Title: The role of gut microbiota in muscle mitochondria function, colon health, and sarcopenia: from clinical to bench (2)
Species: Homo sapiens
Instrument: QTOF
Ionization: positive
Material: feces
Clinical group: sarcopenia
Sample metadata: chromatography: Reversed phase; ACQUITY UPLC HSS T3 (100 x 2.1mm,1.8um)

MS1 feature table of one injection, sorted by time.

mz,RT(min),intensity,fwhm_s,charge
526.332,4.18,4.1e2,2,-
195.138,4.18,3.7e2,6,-
71.060,4.18,3.0e2,4,-
450.244,4.19,5.3e2,2,-
293.136,4.19,5.3e2,31,-
95.086,4.19,3.4e2,7,-
175.028,4.19,3.4e2,26,-
207.100,4.19,2.4e2,3,-
877.495,4.20,9.3e2,3,-
334.126,4.20,7.2e2,2,-
140.107,4.20,6.1e2,5,-
251.126,4.20,4.9e2,10,-
638.846,4.21,1.3e3,4,2
465.320,4.21,9.7e2,3,-
619.869,4.21,3.3e2,2,-
641.324,4.22,7.3e2,4,2
141.040,4.22,3.1e2,6,-
961.515,4.23,7.9e2,3,-
492.254,4.23,6.2e2,2,-
207.094,4.23,5.3e2,3,-
497.764,4.23,4.3e2,2,-
338.967,4.23,2.7e2,3,-
297.163,4.23,6.0e2,9,-
548.346,4.23,5.6e2,2,-
550.823,4.23,3.8e2,2,-
130.159,4.23,3.8e2,10,-
270.181,4.25,4.5e2,3,-
641.881,4.25,4.3e2,2,-
293.185,4.25,3.9e2,4,-
104.993,4.25,3.6e2,8,-
321.168,4.25,2.4e2,6,-
469.779,4.26,1.4e3,3,2
385.212,4.26,1.4e3,3,-
663.337,4.26,9.3e2,3,2
921.521,4.26,5.8e2,2,-
472.257,4.26,3.9e2,2,-
279.121,4.26,3.3e2,8,-
916.564,4.27,1.6e3,2,1
432.271,4.27,8.6e2,7,-
141.023,4.27,8.5e2,3,-
